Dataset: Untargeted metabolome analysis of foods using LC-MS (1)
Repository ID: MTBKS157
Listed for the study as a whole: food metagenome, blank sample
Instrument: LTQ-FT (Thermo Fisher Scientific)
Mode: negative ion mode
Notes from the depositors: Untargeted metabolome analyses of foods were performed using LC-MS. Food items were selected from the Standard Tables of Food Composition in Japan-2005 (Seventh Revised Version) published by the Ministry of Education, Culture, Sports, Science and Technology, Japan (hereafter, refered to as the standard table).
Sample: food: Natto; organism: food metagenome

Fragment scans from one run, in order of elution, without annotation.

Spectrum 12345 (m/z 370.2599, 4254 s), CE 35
340.316 100
283.293 3
352.350 2

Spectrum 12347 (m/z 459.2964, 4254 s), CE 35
279.270 100
441.357 72
297.349 68
423.229 6
414.421 6
358.368 4
415.235 3
293.289 2
251.292 2
344.307 2
315.858 2
429.399 2
321.288 2
379.357 2
339.410 1
313.232 1
364.053 1
183.038 1
397.391 1

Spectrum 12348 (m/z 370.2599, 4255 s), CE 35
341.263 100
342.354 18
354.403 17
326.262 12
184.204 8
327.342 6
309.323 4
328.271 3
284.219 2
212.243 2
297.342 1

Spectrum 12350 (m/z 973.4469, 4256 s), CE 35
910.707 100
955.306 64
909.487 52
928.427 45
513.345 38
929.691 30
954.275 20
492.247 16
844.586 15
883.477 15
899.393 15
540.677 13
537.205 13
798.782 12
747.514 12
473.500 11
774.443 11
943.512 10
942.545 10
700.502 10
716.504 9
927.788 9
879.336 9
726.299 9
512.476 8
772.797 8
645.526 8
436.291 8

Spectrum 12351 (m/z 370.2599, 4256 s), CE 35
340.325 100
326.315 4
283.271 4
352.308 2

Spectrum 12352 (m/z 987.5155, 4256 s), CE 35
943.624 100
969.826 96
957.717 85
970.687 76
958.457 75
944.571 71
952.144 71
941.661 65
925.675 39
808.384 37
883.638 35
582.324 34
912.621 27
528.484 26
680.610 25
700.511 21
681.878 21
628.454 18
569.419 17
662.650 16
942.393 16
857.498 16
829.132 15
886.551 13
803.231 13
900.460 12
327.901 12
578.519 12

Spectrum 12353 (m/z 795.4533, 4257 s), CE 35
615.527 100
457.385 64
777.242 58
525.480 47
437.523 29
750.786 28
633.596 21
553.453 18
751.706 17
425.461 13
352.378 12
765.559 12
328.362 11
621.788 11
351.357 10
764.466 10
527.554 8
402.449 8
645.176 8
779.828 7
732.971 7
663.552 7
477.753 7
679.589 6
337.231 6
768.145 6
734.498 5
372.688 5

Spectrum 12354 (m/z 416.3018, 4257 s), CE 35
372.361 100
315.362 2
371.424 2
398.303 2

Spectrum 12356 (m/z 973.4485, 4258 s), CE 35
909.556 100
955.398 81
910.513 62
954.397 49
929.789 28
943.563 23
928.609 22
670.839 18
570.697 18
878.238 17
828.650 16
768.549 14
947.024 14
811.225 12
901.633 9
937.455 9
942.690 9
707.689 9
889.733 9
811.940 8
866.868 7
541.516 7
643.706 6
815.181 6
951.693 6
602.426 6
881.363 6
759.139 6

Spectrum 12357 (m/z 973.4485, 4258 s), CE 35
911.498 100
955.638 62
943.461 53
930.454 49
885.271 46
886.984 37
659.460 37
929.411 36
583.433 24
830.561 23
837.467 22
648.612 20
780.464 19
703.929 19
556.305 17
856.776 17
745.471 16
811.891 15
952.770 15
442.264 15
702.677 14
861.751 13
632.464 11
630.272 11
855.448 11
912.385 11
616.374 11
910.649 11

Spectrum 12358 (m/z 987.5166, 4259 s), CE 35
970.433 100
900.466 34
944.417 33
940.249 20
943.673 16
925.668 15
751.766 14
865.533 13
887.398 12
576.432 11
882.453 11
629.236 11
923.855 11
957.521 10
547.488 9
837.282 8
672.661 8
409.728 8
971.141 8
916.862 7
772.400 6
883.695 6
661.749 6
517.176 6
875.497 6
406.486 6
341.124 6
678.909 5

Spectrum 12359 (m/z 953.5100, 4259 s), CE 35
849.549 100
893.546 4
703.449 3
911.663 3
935.710 2
909.743 2
934.534 1

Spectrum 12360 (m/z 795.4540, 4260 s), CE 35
615.428 100
525.596 39
457.469 38
785.797 18
437.517 17
776.754 15
777.479 13
707.361 11
750.571 9
733.545 9
751.879 9
731.388 8
329.235 7
772.855 7
425.442 7
633.720 7
278.964 7
553.539 7
571.538 6
736.702 6
765.615 6
467.875 6
337.153 6
351.016 5
618.654 5
698.428 5
764.656 5
319.330 5

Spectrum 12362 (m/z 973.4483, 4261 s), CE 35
909.605 100
954.470 60
910.578 49
928.651 43
929.647 35
541.385 31
819.738 28
957.629 28
805.537 28
789.484 22
842.512 21
885.473 17
955.897 17
881.521 17
415.377 16
567.482 16
955.272 15
580.568 15
591.431 15
827.449 14
549.327 14
943.275 13
931.231 13
702.921 13
950.987 12
711.507 11
906.604 10
447.296 10

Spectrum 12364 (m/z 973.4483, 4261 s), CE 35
911.581 100
956.618 48
952.354 46
930.563 39
928.277 31
929.869 30
801.812 25
603.252 22
932.069 19
875.667 15
497.502 13
742.022 13
789.853 12
676.392 11
944.515 11
786.770 11
564.519 11
291.361 10
922.272 10
654.221 10
907.560 9
937.774 8
955.739 8
535.565 8
739.168 8
785.517 8
834.008 8
426.378 7

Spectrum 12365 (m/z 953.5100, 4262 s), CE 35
849.491 100
703.446 4
911.552 2
893.553 2
935.773 1
922.562 1
908.757 1
909.642 1
850.117 1

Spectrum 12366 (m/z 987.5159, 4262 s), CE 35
603.783 100
970.927 99
887.900 64
944.536 63
689.468 51
943.665 50
958.094 48
942.199 46
553.670 39
769.087 39
926.670 39
927.782 38
735.796 36
834.351 36
873.469 30
970.197 27
901.561 24
840.612 22
486.211 19
925.727 19
938.666 18
957.089 17
856.619 15
823.394 15
820.712 15
365.202 14
902.252 14
673.441 14

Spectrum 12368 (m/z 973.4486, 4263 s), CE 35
956.531 100
911.657 95
929.802 52
829.549 25
941.840 24
695.991 24
928.162 23
870.782 22
943.491 19
955.233 17
944.428 14
930.687 14
915.671 14
551.415 13
910.610 13
830.688 13
744.078 13
850.375 11
844.576 10
623.466 10
678.612 10
767.496 10
653.392 9
339.329 9
959.054 8
798.610 8
748.848 8
867.770 8

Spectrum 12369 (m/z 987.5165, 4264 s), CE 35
969.380 100
944.284 99
930.149 91
812.629 77
956.410 77
625.645 72
943.159 70
676.669 64
955.573 61
811.657 49
882.522 46
478.313 45
674.349 37
708.410 35
765.207 34
701.532 30
923.123 28
508.605 28
887.661 26
807.590 25
925.375 24
559.849 24
522.514 23
483.652 22
938.516 21
857.532 21
970.704 20
525.625 16

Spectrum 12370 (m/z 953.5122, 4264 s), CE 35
849.460 100
703.497 4
893.613 4
911.587 3
922.673 1
935.585 1
909.417 1
931.286 1

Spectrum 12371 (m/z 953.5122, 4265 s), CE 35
851.567 100
850.466 38
849.454 7
911.634 7
913.046 4
824.236 4
910.575 4
937.231 4
895.293 4
868.765 3
924.451 2
845.713 2
705.455 2
932.820 2
703.641 2
699.630 2
809.244 1
913.726 1
747.600 1
859.581 1
761.104 1
937.923 1
925.948 1
793.614 1
811.687 1

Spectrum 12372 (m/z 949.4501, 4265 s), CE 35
911.418 100
905.755 67
930.726 66
917.928 60
934.636 59
919.790 47
916.447 40
889.532 32
926.944 30
918.702 29
931.508 29
569.454 28
913.489 27
687.632 25
887.310 25
849.757 23
932.526 21
678.842 20
864.527 20
748.931 18
751.270 18
937.113 17
867.371 17
819.431 17
848.503 16
774.540 16
831.455 15
474.267 15

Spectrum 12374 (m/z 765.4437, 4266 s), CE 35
615.406 100
457.483 57
437.519 18
633.412 8
553.324 7
721.383 6
525.547 6
485.283 5
571.346 5
535.434 4
425.443 4
307.245 3
720.198 3
704.909 3
504.346 3
503.157 2
497.522 2
527.392 2
479.444 2
747.357 2
436.767 2
588.211 2
507.299 2
494.605 2
686.239 2
718.512 2
677.642 2
469.731 2

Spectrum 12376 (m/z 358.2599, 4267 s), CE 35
328.271 100
296.335 8
340.321 6
127.925 3
229.160 2
339.344 2
314.363 1

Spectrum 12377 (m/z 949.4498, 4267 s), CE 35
931.284 100
911.677 54
905.446 46
631.675 40
653.557 28
927.940 26
802.652 24
909.172 22
914.669 20
550.391 20
448.340 18
889.605 18
787.868 17
477.259 17
846.593 14
913.316 14
608.946 12
490.780 11
875.618 10
884.887 10
925.978 8
801.576 7
904.421 7
746.836 7
534.545 7
635.251 6
392.334 6
397.737 6

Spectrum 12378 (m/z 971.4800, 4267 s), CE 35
927.651 100
926.485 63
953.577 58
654.635 48
909.738 34
948.237 34
951.326 34
417.382 29
509.184 26
662.500 25
572.170 24
645.253 23
941.785 22
592.071 22
795.470 20
898.043 19
911.418 18
811.846 18
794.744 18
707.637 17
786.582 16
807.211 16
913.096 15
598.716 15
809.752 14
952.319 13
903.664 13
867.291 13

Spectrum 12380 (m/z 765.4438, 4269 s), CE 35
615.468 100
457.416 25
437.412 21
553.309 16
485.206 9
525.514 7
503.200 7
747.430 6
633.221 6
425.419 6
721.815 4
746.555 4
497.346 4
744.977 4
479.301 4
705.590 3
507.390 3
733.495 3
480.363 3
720.121 3
633.909 3
409.455 3
407.356 2
718.623 2
664.509 2
721.167 2
535.559 2
731.086 2

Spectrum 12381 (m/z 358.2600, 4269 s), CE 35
328.288 100
340.336 4
127.984 3
271.270 3
229.267 2
314.353 1

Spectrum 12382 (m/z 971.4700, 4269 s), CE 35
953.126 100
927.665 42
926.656 41
949.291 36
953.830 36
758.475 26
909.535 22
871.777 22
935.423 22
671.415 22
639.294 20
919.591 20
433.046 19
746.576 19
622.052 18
941.591 17
498.371 16
882.368 16
646.726 16
841.411 14
747.526 14
625.581 12
397.158 12
947.655 10
561.452 10
940.766 10
809.440 9
796.692 9

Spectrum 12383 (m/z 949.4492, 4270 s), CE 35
931.538 100
911.472 46
801.968 43
904.892 42
918.437 39
930.560 31
928.139 29
905.741 26
803.756 24
913.512 21
917.641 21
408.149 19
915.477 19
919.538 18
833.329 17
903.260 16
902.571 15
513.650 15
773.476 13
820.236 13
708.427 13
909.385 12
750.673 12
927.337 11
396.193 10
640.494 10
504.347 10
823.555 10

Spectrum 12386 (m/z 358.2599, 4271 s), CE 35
328.296 100
296.306 7
340.214 4
127.987 3
314.276 2

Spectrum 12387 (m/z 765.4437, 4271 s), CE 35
615.561 100
457.502 38
485.287 31
437.417 22
503.181 20
553.507 12
721.645 8
597.433 5
746.603 5
409.319 4
552.821 4
525.547 4
633.504 3
497.540 3
401.153 3
735.752 3
733.992 3
703.403 3
455.452 3
279.212 3
467.863 3
747.816 3
469.403 3
582.350 3
728.953 3
707.931 3
693.509 2
573.483 2

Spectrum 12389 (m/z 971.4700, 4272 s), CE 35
953.204 100
927.722 76
953.912 53
673.652 52
883.472 47
741.269 37
926.804 33
641.555 29
935.331 28
889.490 27
911.559 26
783.757 25
663.487 24
865.869 22
650.922 22
789.583 22
890.667 21
519.292 20
838.511 20
769.637 19
787.785 19
555.704 19
690.403 18
854.618 17
908.219 17
627.460 16
909.538 15
871.407 15

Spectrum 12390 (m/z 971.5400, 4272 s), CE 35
953.409 100
940.204 86
424.485 71
909.593 66
926.875 63
933.405 51
935.469 45
881.387 44
797.849 39
758.482 38
954.180 37
737.618 37
839.149 37
516.625 34
911.098 33
667.418 33
457.428 32
873.629 32
941.756 32
636.227 29
809.903 28
884.593 28
826.656 27
529.451 25
820.718 25
763.415 24
644.366 22
795.405 22

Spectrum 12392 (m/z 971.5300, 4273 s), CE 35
953.681 100
927.468 46
941.949 33
890.412 22
640.150 20
949.036 18
812.412 18
940.973 17
424.335 14
753.583 12
955.301 11
811.443 9
956.584 9
772.571 9
684.465 8
537.108 8
602.742 7
449.551 7
504.371 7
741.447 6
926.367 6
720.171 6
587.553 6
381.096 6
807.385 6
579.560 6
853.644 6
314.161 5

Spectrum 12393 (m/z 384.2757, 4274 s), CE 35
353.326 100
366.316 35
354.332 16
352.394 10
145.024 9
365.278 4
296.240 4
254.231 3
321.333 3
210.237 2
295.157 2
263.290 2
322.326 1
340.216 1

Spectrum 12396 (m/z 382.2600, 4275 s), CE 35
352.315 100
295.305 3
320.361 3
364.298 2
262.308 2
302.375 1

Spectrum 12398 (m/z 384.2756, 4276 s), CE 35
353.320 100
366.333 46
354.413 28
352.227 9
144.971 6
365.334 4
254.126 4
321.213 4
210.260 4
339.325 2
295.236 2
263.253 2
340.255 1
303.363 1
312.111 1

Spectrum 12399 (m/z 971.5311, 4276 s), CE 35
953.617 100
927.705 76
451.381 31
856.702 31
926.652 29
730.578 26
941.560 22
878.392 21
952.910 20
834.744 17
621.223 16
879.414 15
497.890 14
890.270 14
940.422 14
839.580 14
935.618 14
841.339 13
619.758 12
954.886 11
925.217 11
503.402 10
864.135 10
865.315 9
883.389 9
317.223 9
909.380 9
842.179 8

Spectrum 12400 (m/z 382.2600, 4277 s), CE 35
352.298 100
295.304 3
320.346 3
364.330 2

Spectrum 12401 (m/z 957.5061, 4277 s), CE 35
913.561 100
939.473 75
926.892 57
597.445 38
935.940 35
795.594 34
852.427 29
525.560 26
853.339 19
751.734 16
856.708 14
452.305 14
811.681 13
916.809 13
541.508 13
934.985 13
749.479 12
393.223 11
613.231 10
898.533 10
535.403 10
457.285 9
699.757 9
758.222 9
819.591 9
828.495 9
869.162 8
857.542 8

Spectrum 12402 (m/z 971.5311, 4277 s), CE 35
928.567 100
950.205 75
954.556 74
942.605 71
911.369 63
909.426 58
910.055 48
447.173 34
672.854 26
836.614 24
913.542 24
871.844 23
816.278 18
953.564 17
627.118 17
893.992 15
894.836 15
872.532 15
527.172 13
828.735 13
874.613 13
516.307 13
813.455 13
855.650 11
789.692 11
869.473 10
694.701 10
654.293 10

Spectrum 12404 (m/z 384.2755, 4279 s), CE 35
353.312 100
366.320 44
354.300 17
352.264 7
254.215 4
296.304 2
340.288 2
145.049 2
295.259 2
321.375 2
303.360 2
263.261 1
210.237 1
129.077 1
367.291 1

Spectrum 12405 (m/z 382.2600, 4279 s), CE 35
352.307 100
295.347 3
320.280 2
262.331 2
364.288 2

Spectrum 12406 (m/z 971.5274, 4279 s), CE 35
928.376 100
927.282 67
958.046 61
937.849 54
775.572 52
874.570 49
911.288 47
942.607 47
793.561 45
871.586 43
745.385 41
909.250 39
955.693 39
666.326 37
501.533 36
900.593 34
747.868 28
770.646 27
690.561 25
742.512 22
914.069 22
725.619 22
823.343 20
880.571 20
699.650 19
855.068 18
954.322 18
612.603 18

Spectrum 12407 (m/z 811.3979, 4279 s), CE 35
630.508 100
748.297 59
586.592 50
631.678 23
471.503 19
767.605 19
472.528 18
585.884 18
766.468 17
793.412 17
587.567 16
470.745 15
604.711 14
792.512 12
789.427 11
749.483 10
453.549 10
603.990 9
473.530 8
769.620 6
629.464 6
795.990 5
785.794 5
486.381 5
540.247 4
780.409 4
751.677 4
733.617 4

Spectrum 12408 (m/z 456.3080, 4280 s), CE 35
438.359 100
325.374 3
412.175 2
299.356 2

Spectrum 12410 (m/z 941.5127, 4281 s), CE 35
923.387 100
879.468 66
525.545 44
733.481 39
795.426 26
615.430 23
457.508 22
597.507 17
437.412 15
897.301 6
633.660 6
896.200 5
751.561 4
581.013 4
807.665 4
894.784 4
918.569 3
791.583 3
867.524 3
905.797 3
924.599 3
496.504 3
869.585 3
571.126 3
439.385 3
881.642 3
894.154 3
596.825 2

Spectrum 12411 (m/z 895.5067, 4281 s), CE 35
509.461 100
877.537 61
439.529 27
441.496 26
599.446 21
833.516 19
581.419 17
687.616 14
749.615 10
537.560 7
850.810 3
731.444 2
849.479 2
876.472 2
880.179 2
405.310 2
705.477 2
389.364 2
851.886 1
453.239 1
435.251 1
834.479 1
467.769 1

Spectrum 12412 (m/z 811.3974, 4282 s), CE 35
630.383 100
586.526 28
766.513 27
472.476 21
604.598 21
767.677 20
631.468 18
748.509 16
793.552 12
587.588 12
471.538 9
792.837 8
540.596 8
605.573 7
749.588 7
747.394 6
585.740 6
603.587 5
564.589 5
769.520 5
453.326 5
694.700 3
648.265 3
731.593 3
765.448 3
554.477 3
319.021 3
470.652 3

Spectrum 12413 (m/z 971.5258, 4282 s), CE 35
954.401 100
861.047 75
942.763 65
909.574 58
947.537 49
928.690 49
908.146 43
773.260 42
955.047 39
925.001 37
871.690 31
411.157 30
478.428 29
773.940 29
734.502 24
937.543 24
487.364 23
555.663 23
771.809 22
855.152 21
687.638 20
831.624 20
857.720 18
645.311 18
810.817 18
896.522 17
953.655 17
649.928 16
